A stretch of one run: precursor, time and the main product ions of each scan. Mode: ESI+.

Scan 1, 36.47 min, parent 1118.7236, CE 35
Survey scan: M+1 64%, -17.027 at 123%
BEGIN PEAKS
1100.5520:100.0%
682.2551:86.4%
1073.9084:52.0%
485.4354:51.5%
989.0094:43.6%
501.2902:39.7%
388.2816:34.2%
662.2985:21.1%
609.5842:14.8%
END PEAKS

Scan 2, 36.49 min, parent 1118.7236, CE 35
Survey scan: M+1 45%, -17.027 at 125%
BEGIN PEAKS
1073.6311:100.0%
710.4769:84.7%
960.5256:41.5%
575.2721:39.8%
862.9816:28.2%
END PEAKS

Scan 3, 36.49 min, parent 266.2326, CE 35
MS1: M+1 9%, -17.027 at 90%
BEGIN PEAKS
249.0671:100.0%
237.9705:94.4%
201.9803:58.6%
166.0751:13.8%
174.0419:5.2%
167.0722:4.8%
203.1501:3.6%
223.1104:2.3%
256.9705:2.3%
END PEAKS

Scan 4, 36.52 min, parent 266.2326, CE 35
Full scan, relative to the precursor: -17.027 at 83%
BEGIN PEAKS
237.9979:100.0%
249.1775:82.6%
202.1053:50.8%
166.1202:8.1%
174.0412:6.2%
167.0595:6.2%
222.9399:3.9%
239.0651:3.8%
250.8078:2.4%
194.9717:2.4%
235.0314:2.0%
END PEAKS

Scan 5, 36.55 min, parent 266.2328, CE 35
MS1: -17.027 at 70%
BEGIN PEAKS
237.9803:100.0%
202.0154:59.6%
249.2335:22.7%
174.0475:12.2%
166.0532:11.9%
167.1000:4.2%
194.9759:3.7%
222.1214:2.9%
238.8692:2.7%
258.3048:2.5%
222.9850:2.2%
175.0955:2.2%
END PEAKS

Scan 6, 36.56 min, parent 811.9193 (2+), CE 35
BEGIN PEAKS
737.1862:100.0%
680.5645:44.2%
788.9559:22.2%
738.0326:16.1%
1166.4855:12.5%
723.1960:10.9%
794.0834:10.1%
1165.5048:8.7%
666.8629:7.6%
681.4338:7.4%
728.5427:5.1%
1223.5154:4.6%
1164.4653:4.6%
666.2102:4.5%
1066.5762:4.3%
1222.5952:4.2%
724.0560:4.0%
1167.4889:4.0%
1067.5267:3.9%
672.0629:2.6%
1065.4091:2.5%
996.5535:2.4%
END PEAKS

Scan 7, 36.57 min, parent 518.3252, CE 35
BEGIN PEAKS
500.3173:100.0%
184.0657:37.3%
END PEAKS

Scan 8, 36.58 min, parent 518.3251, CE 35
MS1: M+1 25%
BEGIN PEAKS
500.3456:100.0%
184.1153:37.3%
END PEAKS

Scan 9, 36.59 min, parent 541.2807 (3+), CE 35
BEGIN PEAKS
736.5328:100.0%
491.3885:10.2%
509.6778:7.9%
680.0844:4.7%
525.5969:4.6%
497.9293:4.0%
582.8093:2.4%
END PEAKS

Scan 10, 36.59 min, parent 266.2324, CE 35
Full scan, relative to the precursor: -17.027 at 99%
BEGIN PEAKS
237.9398:100.0%
202.0510:45.8%
248.9557:34.0%
166.0747:13.3%
167.0929:6.7%
174.0036:6.6%
222.8797:4.0%
258.2158:3.9%
239.0750:2.8%
138.0633:2.3%
END PEAKS

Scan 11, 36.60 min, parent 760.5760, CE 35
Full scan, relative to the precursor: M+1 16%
BEGIN PEAKS
575.3582:100.0%
504.4521:65.3%
479.2188:47.2%
601.0428:34.8%
619.5224:29.5%
498.4107:28.2%
497.3448:27.7%
281.1735:26.3%
649.2358:24.2%
725.0355:22.2%
283.2136:18.6%
625.2440:15.7%
715.5577:15.6%
680.2401:15.1%
469.2020:14.1%
598.8198:13.9%
577.4634:13.8%
351.4123:13.3%
743.0499:13.2%
478.3409:12.8%
503.2803:12.4%
713.2189:12.3%
472.7795:11.9%
485.2819:11.0%
502.4298:11.0%
564.6226:10.2%
660.9077:9.8%
282.2803:9.4%
END PEAKS

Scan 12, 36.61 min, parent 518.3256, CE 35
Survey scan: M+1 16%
BEGIN PEAKS
500.3246:100.0%
184.1617:36.2%
END PEAKS

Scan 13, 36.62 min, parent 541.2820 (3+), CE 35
BEGIN PEAKS
736.5334:100.0%
491.3488:12.1%
509.7209:9.4%
525.6640:5.1%
680.0787:4.6%
497.7501:2.6%
END PEAKS

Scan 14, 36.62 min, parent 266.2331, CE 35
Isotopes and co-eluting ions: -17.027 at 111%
BEGIN PEAKS
237.9684:100.0%
202.0535:58.7%
249.1599:28.2%
166.0375:11.1%
257.7101:8.7%
167.0522:7.1%
222.8046:6.3%
174.1515:4.6%
220.9924:2.7%
END PEAKS

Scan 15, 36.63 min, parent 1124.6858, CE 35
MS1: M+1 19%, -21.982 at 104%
BEGIN PEAKS
1066.6660:100.0%
1066.0305:31.6%
1106.6353:26.6%
995.5391:9.3%
1106.0212:5.2%
1096.6124:4.0%
1067.7167:3.6%
1038.6128:3.2%
864.5781:2.5%
END PEAKS

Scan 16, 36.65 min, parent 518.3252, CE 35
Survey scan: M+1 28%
BEGIN PEAKS
500.3242:100.0%
184.1345:42.4%
END PEAKS

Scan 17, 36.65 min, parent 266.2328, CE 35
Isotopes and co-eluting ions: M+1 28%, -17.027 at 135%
BEGIN PEAKS
237.9998:100.0%
249.1059:61.9%
202.0794:58.7%
166.1665:12.5%
174.0870:8.6%
167.1808:6.9%
222.9642:6.2%
138.0993:2.3%
239.1034:2.1%
END PEAKS

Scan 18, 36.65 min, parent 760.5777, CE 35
BEGIN PEAKS
575.3580:100.0%
715.5869:41.6%
503.8781:40.8%
599.6547:28.8%
497.3651:27.0%
498.4557:26.8%
742.2048:25.9%
547.2022:25.8%
619.4865:17.9%
469.2589:16.8%
476.4893:16.1%
496.5450:15.4%
504.5287:14.4%
478.8187:13.4%
281.9638:11.3%
725.5622:9.6%
642.3275:9.4%
280.9433:8.9%
240.0916:8.7%
580.7480:8.0%
548.6161:7.3%
343.0944:6.8%
480.0367:6.1%
502.4542:6.0%
577.9064:5.7%
467.3741:5.5%
714.3666:4.6%
484.4833:3.9%
END PEAKS

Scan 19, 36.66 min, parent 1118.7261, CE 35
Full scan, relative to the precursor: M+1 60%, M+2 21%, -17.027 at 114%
BEGIN PEAKS
1100.5476:100.0%
794.6410:43.5%
1059.4407:43.2%
647.9382:18.3%
678.9271:16.7%
354.7844:10.1%
END PEAKS

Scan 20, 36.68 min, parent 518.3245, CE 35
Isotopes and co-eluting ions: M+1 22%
BEGIN PEAKS
500.2866:100.0%
184.1455:31.5%
END PEAKS

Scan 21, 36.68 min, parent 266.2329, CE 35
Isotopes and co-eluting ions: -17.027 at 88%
BEGIN PEAKS
238.0260:100.0%
201.9145:80.2%
249.1590:72.2%
166.1926:12.6%
174.0400:12.2%
222.9105:6.4%
167.1511:4.6%
138.0366:3.8%
239.0844:3.8%
194.8891:3.1%
END PEAKS

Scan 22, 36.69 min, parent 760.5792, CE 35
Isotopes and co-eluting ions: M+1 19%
BEGIN PEAKS
575.4791:100.0%
619.6130:24.3%
503.4473:22.5%
620.2878:18.0%
742.3502:16.7%
613.6328:14.9%
679.2588:14.1%
716.5750:13.2%
737.9222:12.9%
522.3569:12.1%
235.0048:10.7%
611.2016:10.5%
480.5546:9.5%
479.3749:9.1%
233.2106:8.7%
743.1838:7.1%
728.8522:6.9%
455.2827:6.8%
595.5410:6.4%
280.7706:6.3%
435.0549:6.0%
504.2512:6.0%
363.0639:5.3%
547.2585:5.2%
629.8732:4.9%
648.4389:4.7%
498.4212:4.5%
624.9913:4.4%
END PEAKS

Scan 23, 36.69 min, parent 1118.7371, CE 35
BEGIN PEAKS
610.3806:100.0%
784.1747:65.3%
806.1311:59.1%
325.3155:57.3%
664.5936:55.7%
779.5786:47.6%
620.4509:42.3%
962.3280:40.4%
856.7023:34.8%
557.6978:32.9%
794.0883:30.8%
END PEAKS

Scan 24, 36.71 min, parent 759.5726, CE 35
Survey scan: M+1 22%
BEGIN PEAKS
502.3771:100.0%
496.1715:88.5%
497.4504:53.7%
576.6569:25.0%
520.4408:22.7%
503.2969:15.0%
479.5552:14.4%
563.3934:13.8%
574.6840:12.1%
575.4905:11.1%
521.0969:10.7%
741.8044:8.1%
668.9155:6.0%
END PEAKS

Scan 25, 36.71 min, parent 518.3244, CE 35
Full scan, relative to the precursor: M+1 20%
BEGIN PEAKS
500.3218:100.0%
184.0739:37.5%
END PEAKS

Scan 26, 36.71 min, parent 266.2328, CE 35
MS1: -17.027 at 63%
BEGIN PEAKS
238.0530:100.0%
248.9713:92.2%
202.0298:55.8%
166.0981:16.2%
257.8446:8.4%
167.0655:6.5%
239.0495:6.2%
174.0719:6.1%
194.8756:3.4%
223.0639:3.3%
138.1759:3.2%
222.0646:2.3%
END PEAKS

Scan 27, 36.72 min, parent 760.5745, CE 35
BEGIN PEAKS
575.4606:100.0%
619.4191:18.4%
742.3948:17.4%
504.0248:16.6%
488.3064:14.8%
588.2772:13.6%
713.8403:13.0%
669.5949:11.8%
498.5716:11.6%
714.5646:10.4%
436.0187:9.8%
628.2253:9.5%
522.5223:8.5%
547.2442:8.3%
480.3785:8.3%
516.7598:7.6%
502.2941:7.5%
479.7293:7.5%
506.9805:7.3%
566.2820:7.0%
381.8984:5.5%
577.3483:5.4%
448.9163:5.3%
283.1350:4.8%
537.5244:4.5%
288.8748:4.4%
662.6008:4.1%
678.0897:3.9%
END PEAKS

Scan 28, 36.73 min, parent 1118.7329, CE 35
BEGIN PEAKS
1100.5128:100.0%
920.1328:92.8%
870.3771:61.5%
681.3795:54.8%
672.1257:51.6%
936.2354:44.5%
990.2644:44.0%
984.2299:40.3%
1082.5771:39.0%
908.4669:38.4%
909.3496:35.2%
777.2793:28.5%
610.0461:21.3%
485.3835:10.3%
END PEAKS

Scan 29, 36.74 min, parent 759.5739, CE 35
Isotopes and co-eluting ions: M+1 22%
BEGIN PEAKS
502.3701:100.0%
503.4114:93.9%
479.4234:66.4%
496.2664:53.4%
497.2952:45.6%
661.5660:43.6%
478.5393:41.3%
576.4888:21.3%
621.1434:18.4%
660.7283:11.6%
587.6481:11.2%
623.4003:11.1%
547.1068:9.9%
561.4726:8.8%
477.5599:8.5%
465.2207:8.2%
645.2276:7.9%
442.7851:7.3%
235.2365:4.4%
519.6756:3.8%
384.3027:3.5%
END PEAKS

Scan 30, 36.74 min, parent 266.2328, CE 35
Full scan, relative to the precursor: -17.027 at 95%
BEGIN PEAKS
237.9906:100.0%
202.0407:68.0%
249.0317:61.3%
166.1027:19.6%
174.0123:10.6%
167.0899:8.3%
239.1471:3.8%
223.2508:3.5%
257.7638:3.1%
251.0605:2.9%
195.1375:2.8%
203.0249:2.4%
END PEAKS

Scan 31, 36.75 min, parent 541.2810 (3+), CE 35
BEGIN PEAKS
736.5251:100.0%
491.4694:11.9%
509.6797:9.4%
525.7018:5.3%
679.9919:5.0%
497.9525:3.7%
737.4938:2.9%
482.1209:2.2%
582.7917:2.1%
END PEAKS

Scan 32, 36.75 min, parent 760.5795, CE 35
BEGIN PEAKS
575.5457:100.0%
547.3314:41.7%
619.4267:38.5%
503.9641:30.8%
335.2792:28.6%
313.3792:22.1%
448.2938:20.7%
724.4780:20.7%
496.2679:20.6%
503.0706:19.9%
597.6241:18.9%
615.3172:18.3%
497.2255:15.7%
605.2038:15.4%
668.3647:15.1%
601.6431:14.5%
240.9062:13.6%
363.6979:12.0%
478.7292:11.5%
741.8255:11.5%
498.5690:11.3%
523.1411:10.4%
338.7581:9.2%
309.9769:8.5%
522.2130:7.8%
672.0395:7.8%
742.7560:7.8%
728.3940:6.8%
END PEAKS

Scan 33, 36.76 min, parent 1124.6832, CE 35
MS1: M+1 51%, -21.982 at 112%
BEGIN PEAKS
1066.5183:100.0%
1106.5389:25.0%
995.5869:5.7%
1096.6711:4.4%
1038.6533:3.0%
1067.6499:2.7%
END PEAKS

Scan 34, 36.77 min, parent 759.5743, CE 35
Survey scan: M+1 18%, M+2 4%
BEGIN PEAKS
496.5739:100.0%
503.3215:64.3%
497.4355:42.0%
574.3868:32.8%
502.5190:28.1%
478.3254:24.1%
479.1772:22.5%
429.8057:22.1%
701.5944:18.9%
520.1857:18.1%
547.4361:18.0%
356.0288:17.0%
723.4604:16.1%
587.4760:15.7%
END PEAKS

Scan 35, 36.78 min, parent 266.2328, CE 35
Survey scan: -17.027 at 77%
BEGIN PEAKS
238.0584:100.0%
249.1351:95.5%
202.0914:58.5%
257.8066:14.8%
166.1048:12.8%
174.0008:6.2%
239.1147:4.6%
167.1248:4.0%
222.8453:3.9%
256.9788:3.5%
138.0928:3.0%
203.1130:2.5%
251.2034:2.3%
END PEAKS

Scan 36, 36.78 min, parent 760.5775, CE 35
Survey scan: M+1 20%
BEGIN PEAKS
575.3939:100.0%
503.0061:41.4%
504.5027:31.0%
473.1628:16.0%
619.4235:15.3%
497.3096:15.3%
629.6215:15.0%
480.6952:11.4%
533.1343:11.0%
729.0801:10.4%
467.3655:7.9%
742.3723:7.9%
503.7003:7.6%
464.5156:5.8%
601.4621:5.5%
656.4290:5.0%
654.6512:4.9%
498.3478:4.8%
420.3579:4.7%
294.9123:4.4%
744.0993:4.1%
547.1284:3.6%
577.7522:3.4%
479.2850:3.0%
289.2690:2.9%
362.9711:2.6%
469.2349:2.5%
519.3052:2.1%
END PEAKS

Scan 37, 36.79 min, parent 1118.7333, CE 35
BEGIN PEAKS
891.2539:100.0%
1100.4946:67.2%
648.2689:35.4%
794.2476:35.0%
442.0867:30.8%
965.8453:30.2%
1082.2113:26.8%
1091.9210:22.9%
685.6053:20.3%
372.3707:13.7%
END PEAKS

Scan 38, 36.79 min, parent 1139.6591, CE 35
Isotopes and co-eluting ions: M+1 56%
BEGIN PEAKS
1081.5610:100.0%
1121.5597:38.7%
1010.4658:4.6%
1053.6454:2.4%
1082.5525:2.4%
1111.6047:2.3%
END PEAKS

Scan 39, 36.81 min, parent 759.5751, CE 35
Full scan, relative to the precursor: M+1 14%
BEGIN PEAKS
478.3694:100.0%
707.3631:89.8%
497.4477:87.9%
502.3804:83.5%
503.4492:79.2%
404.3654:52.2%
496.3389:47.4%
662.3460:44.2%
479.6552:27.6%
741.4628:19.7%
682.3707:17.9%
397.2270:9.2%
END PEAKS

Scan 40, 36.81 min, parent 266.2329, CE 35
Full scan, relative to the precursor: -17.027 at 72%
BEGIN PEAKS
249.0079:100.0%
237.9592:99.9%
202.0828:45.3%
174.0853:5.1%
251.2225:5.0%
167.1489:4.6%
166.1351:4.5%
239.1062:4.4%
223.1492:3.3%
137.9797:3.1%
203.1073:2.5%
249.8618:2.1%
END PEAKS

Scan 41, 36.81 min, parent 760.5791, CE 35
BEGIN PEAKS
575.5465:100.0%
504.2963:35.0%
469.1645:29.9%
619.3753:22.2%
497.1472:21.7%
587.5993:19.5%
479.3815:18.7%
713.1409:17.9%
480.1865:15.7%
478.5811:14.8%
662.3151:14.0%
742.4527:14.0%
498.6056:13.1%
533.0833:13.1%
369.3888:13.0%
503.1727:12.8%
700.8886:12.6%
577.4251:12.3%
497.9481:11.3%
728.3106:11.0%
638.3690:10.5%
727.6673:8.1%
681.1768:7.9%
502.3447:7.2%
690.9412:6.9%
749.3174:5.2%
342.7471:5.2%
415.2576:5.0%
END PEAKS

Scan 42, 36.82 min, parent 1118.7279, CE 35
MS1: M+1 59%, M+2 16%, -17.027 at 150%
BEGIN PEAKS
1100.6265:100.0%
992.1472:64.8%
820.1388:63.6%
629.3926:59.3%
682.3077:56.4%
861.4120:47.7%
681.5869:45.7%
553.0494:45.0%
1064.4532:29.4%
804.9902:26.8%
485.4534:23.9%
668.2367:23.4%
1101.5742:13.8%
1081.3030:13.3%
576.2114:11.9%
END PEAKS

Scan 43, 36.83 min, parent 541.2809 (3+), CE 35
BEGIN PEAKS
736.5547:100.0%
491.3544:15.3%
509.4681:7.5%
525.6969:6.8%
497.9603:5.2%
680.0505:4.2%
737.4571:2.9%
582.8359:2.8%
510.0779:2.7%
END PEAKS

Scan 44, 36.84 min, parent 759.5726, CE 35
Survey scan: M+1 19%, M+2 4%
BEGIN PEAKS
503.3583:100.0%
502.4065:72.6%
478.4444:64.0%
496.6985:33.0%
622.0641:29.7%
497.4681:18.3%
579.0018:17.7%
444.4886:11.1%
617.6089:10.9%
531.3367:9.7%
258.1110:6.8%
731.3836:5.1%
574.3237:4.2%
719.5829:4.2%
520.3121:3.6%
521.7145:3.2%
575.2178:2.9%
END PEAKS

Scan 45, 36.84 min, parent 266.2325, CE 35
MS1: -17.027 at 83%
BEGIN PEAKS
237.9943:100.0%
202.0003:50.0%
248.9901:47.1%
166.1334:10.2%
174.0468:8.4%
167.1143:6.7%
203.1328:6.1%
251.1487:4.6%
239.0025:4.4%
222.9877:4.0%
222.1097:3.4%
195.0631:3.3%
137.9163:3.0%
258.1285:2.6%
END PEAKS

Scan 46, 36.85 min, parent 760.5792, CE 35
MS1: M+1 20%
BEGIN PEAKS
575.5296:100.0%
504.5769:63.5%
619.1269:43.6%
724.1868:42.5%
595.5093:31.4%
496.3457:22.4%
725.2832:21.5%
742.2649:20.9%
616.5449:20.9%
482.3433:18.2%
332.2044:17.6%
645.1058:17.4%
449.4565:15.6%
313.0063:15.1%
737.2386:13.7%
522.6475:11.9%
697.1935:10.9%
750.5047:10.9%
408.2791:9.8%
497.4009:9.6%
502.4445:8.5%
598.6248:8.3%
662.3653:8.1%
479.3090:7.5%
583.7435:6.9%
498.3134:5.9%
431.3905:5.8%
619.9555:4.4%
END PEAKS

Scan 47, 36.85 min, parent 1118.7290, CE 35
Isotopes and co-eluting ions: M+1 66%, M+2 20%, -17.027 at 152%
BEGIN PEAKS
869.4835:100.0%
836.9469:96.7%
1100.7988:76.8%
502.6785:59.4%
1016.0808:51.9%
514.5190:47.5%
681.3378:46.2%
1013.4537:43.1%
1019.8586:31.0%
827.2667:26.2%
628.4823:19.4%
731.0466:15.3%
1058.3013:13.0%
623.8221:12.6%
END PEAKS

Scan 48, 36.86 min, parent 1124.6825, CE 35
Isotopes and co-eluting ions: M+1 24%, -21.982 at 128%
BEGIN PEAKS
1066.5680:100.0%
1065.5885:35.4%
1106.6147:20.7%
1105.7786:11.4%
995.5547:6.7%
1038.6771:3.8%
1096.5615:3.3%
1067.6333:3.1%
994.5276:2.8%
END PEAKS

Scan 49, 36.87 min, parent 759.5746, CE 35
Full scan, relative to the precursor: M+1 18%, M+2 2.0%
BEGIN PEAKS
502.6138:100.0%
478.3329:53.2%
496.4446:52.9%
497.4366:42.5%
503.5497:24.0%
626.3741:17.6%
575.6323:15.2%
576.8862:11.5%
740.6362:9.8%
697.2696:9.6%
521.4994:8.1%
574.3943:5.9%
693.8925:4.1%
739.5976:3.9%
555.1838:3.4%
713.3424:3.0%
520.3236:2.8%
338.3130:2.3%
END PEAKS

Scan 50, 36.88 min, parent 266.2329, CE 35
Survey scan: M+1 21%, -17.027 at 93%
BEGIN PEAKS
237.9484:100.0%
249.0473:86.7%
202.0518:46.8%
166.0531:13.6%
167.0798:9.6%
174.1867:7.5%
223.0593:4.3%
194.8655:3.4%
203.1441:3.2%
138.1193:3.1%
150.9798:2.1%
END PEAKS

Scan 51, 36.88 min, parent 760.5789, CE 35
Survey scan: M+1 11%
BEGIN PEAKS
575.6171:100.0%
742.2072:59.8%
498.2759:46.0%
588.4863:39.9%
503.2894:37.4%
547.1788:34.5%
559.8629:34.1%
619.5234:27.4%
497.2478:26.5%
662.4893:18.7%
313.2346:17.1%
641.1549:15.1%
616.5207:14.5%
728.4426:13.7%
502.4273:13.7%
479.0034:13.2%
267.0485:9.8%
599.6346:9.3%
703.8193:9.2%
606.3599:8.4%
504.7091:5.8%
506.4162:5.7%
653.3520:5.1%
714.0830:4.8%
282.2871:3.6%
295.2659:3.5%
429.2754:3.4%
396.2559:3.3%
END PEAKS

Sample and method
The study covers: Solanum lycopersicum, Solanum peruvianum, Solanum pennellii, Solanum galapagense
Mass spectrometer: LTQ-FT (Thermo Fisher Scientific)
Sample: organism: Solanum peruvianum; cultivar: LA3858; tissue: fruit
Study: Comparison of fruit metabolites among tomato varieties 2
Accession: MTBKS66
